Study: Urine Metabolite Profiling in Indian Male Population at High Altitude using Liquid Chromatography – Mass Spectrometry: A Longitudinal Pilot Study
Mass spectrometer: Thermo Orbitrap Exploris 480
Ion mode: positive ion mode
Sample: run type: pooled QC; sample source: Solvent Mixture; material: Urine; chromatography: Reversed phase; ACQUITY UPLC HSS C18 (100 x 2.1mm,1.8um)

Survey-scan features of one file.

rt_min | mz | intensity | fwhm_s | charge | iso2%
5.36 | 144.0810 | 4.7e6 | 5 | - | -
5.36 | 189.0913 | 4.2e6 | 5 | - | -
5.36 | 107.0493 | 3.8e6 | 5 | - | -
5.36 | 132.1021 | 3.7e6 | 4 | - | -
5.36 | 328.1760 | 3.7e6 | 5 | - | -
5.36 | 274.1112 | 3.6e6 | 4 | - | -
5.36 | 434.2327 | 3.3e6 | 6 | 1 | -
5.36 | 339.1080 | 2.5e6 | 5 | - | -
5.36 | 418.1717 | 2.3e6 | 5 | - | -
5.36 | 287.1063 | 2.3e6 | 7 | - | -
5.36 | 245.1863 | 2.2e6 | 4 | - | -
5.36 | 270.0800 | 2.1e6 | 4 | - | -
5.36 | 175.1080 | 2.0e6 | 5 | - | -
5.36 | 387.2021 | 1.9e6 | 4 | - | -
5.37 | 182.0814 | 5.1e6 | 5 | - | -
5.37 | 360.1296 | 4.9e6 | 4 | - | -
5.37 | 459.2247 | 3.7e6 | 4 | - | -
5.37 | 303.1444 | 2.5e6 | 5 | - | -
5.37 | 164.0379 | 2.0e6 | 8 | - | -
5.39 | 129.0660 | 1.9e7 | 5 | - | -
5.39 | 246.1704 | 1.3e7 | 5 | - | -
5.39 | 147.0766 | 1.1e7 | 5 | - | -
5.39 | 229.0645 | 5.7e6 | 5 | - | -
5.39 | 244.1318 | 5.1e6 | 5 | - | -
5.39 | 264.1268 | 3.4e6 | 4 | - | -
5.39 | 281.0902 | 3.4e6 | 5 | - | -
5.39 | 356.1940 | 3.3e6 | 4 | - | -
5.39 | 485.2615 | 2.8e6 | 4 | - | -
5.39 | 301.1762 | 1.9e6 | 4 | - | -
5.41 | 105.0336 | 1.8e7 | 11 | - | -
5.41 | 507.2436 | 1.3e7 | 5 | - | -
5.41 | 255.1343 | 6.0e6 | 8 | 1 | -
5.41 | 342.0695 | 4.6e6 | 5 | - | -
5.41 | 324.1811 | 3.1e6 | 4 | - | -
5.41 | 304.1218 | 3.0e6 | 8 | - | -
5.41 | 197.1287 | 2.9e6 | 7 | - | -
5.41 | 101.0710 | 2.6e6 | 5 | - | -
5.41 | 169.0862 | 2.5e6 | 14 | - | -
5.41 | 403.1720 | 2.2e6 | 6 | - | -
5.41 | 287.1970 | 2.0e6 | 4 | - | -
5.41 | 480.2560 | 1.9e6 | 4 | - | -
5.42 | 388.2549 | 2.0e7 | 4 | 1 | -
5.42 | 314.1967 | 1.6e7 | 4 | 1 | -
5.42 | 147.0806 | 3.4e6 | 6 | - | -
5.42 | 371.2281 | 3.3e6 | 4 | - | -
5.42 | 452.1593 | 2.5e6 | 5 | - | -
5.42 | 390.1225 | 2.2e6 | 4 | - | -
5.42 | 393.2120 | 1.9e6 | 5 | - | -
5.44 | 310.1654 | 5.7e6 | 4 | - | -
5.44 | 323.1540 | 2.6e6 | 4 | - | -
5.44 | 285.1338 | 2.6e6 | 10 | - | -
5.44 | 287.1495 | 2.4e6 | 10 | - | -
5.44 | 533.2615 | 2.0e6 | 4 | - | -
5.44 | 191.1433 | 1.9e6 | 6 | - | -
5.45 | 225.1125 | 6.5e6 | 7 | 1 | -
5.45 | 346.1978 | 4.6e6 | 8 | - | -
5.45 | 293.1171 | 4.2e6 | 5 | - | -
5.45 | 320.1245 | 3.6e6 | 6 | - | -
5.45 | 428.1957 | 2.9e6 | 4 | 1 | -
5.45 | 440.1924 | 2.5e6 | 4 | - | -
5.45 | 393.1588 | 2.3e6 | 5 | - | -
5.45 | 376.1609 | 2.2e6 | 7 | - | -
5.45 | 261.1337 | 2.2e6 | 8 | - | -
5.45 | 166.0865 | 2.1e6 | 6 | - | -
5.47 | 340.1760 | 1.3e7 | 4 | 1 | -
5.47 | 330.2280 | 1.3e7 | 5 | 1 | -
5.47 | 274.1112 | 1.1e7 | 5 | 1 | -
5.47 | 423.1803 | 6.9e6 | 5 | - | -
5.47 | 269.1500 | 5.8e6 | 5 | - | -
5.47 | 348.2387 | 4.9e6 | 5 | - | -
5.47 | 304.1395 | 4.8e6 | 4 | - | -
5.47 | 199.0968 | 4.2e6 | 12 | - | -
5.47 | 163.0392 | 3.7e6 | 5 | - | -
5.47 | 155.0705 | 3.5e6 | 10 | - | -
5.47 | 608.3132 | 3.1e6 | 4 | - | -
5.47 | 179.1069 | 2.9e6 | 12 | - | -
5.47 | 172.0971 | 2.7e6 | 6 | - | -
5.49 | 284.0956 | 1.4e7 | 4 | 1 | -
5.49 | 228.1598 | 1.4e7 | 5 | - | -
5.49 | 339.0507 | 4.9e6 | 5 | - | -
5.49 | 315.1556 | 3.8e6 | 4 | - | -
5.49 | 402.1403 | 3.0e6 | 5 | - | -
5.49 | 385.1137 | 2.9e6 | 5 | - | -
5.49 | 218.1754 | 2.8e6 | 4 | - | -
5.49 | 209.0812 | 2.7e6 | 5 | - | -
5.49 | 220.0972 | 2.6e6 | 4 | - | -
5.49 | 267.1807 | 2.5e6 | 6 | - | -
5.50 | 402.2342 | 1.6e7 | 4 | 1 | -
5.50 | 374.1453 | 1.4e7 | 5 | 1 | -
5.50 | 377.1463 | 8.2e6 | 9 | 1 | -
5.50 | 189.1277 | 7.2e6 | 6 | 1 | -
5.50 | 210.1492 | 6.6e6 | 5 | - | -
5.50 | 163.0756 | 5.6e6 | 7 | - | -
5.50 | 231.1132 | 5.6e6 | 5 | - | -
5.50 | 418.2081 | 5.5e6 | 5 | 1 | -
5.50 | 461.2139 | 3.8e6 | 5 | - | -
5.50 | 149.0235 | 3.5e6 | 7 | - | -
5.50 | 339.1080 | 3.2e6 | 5 | - | -
5.50 | 306.1375 | 3.0e6 | 8 | - | -
5.50 | 379.1008 | 2.9e6 | 5 | - | -
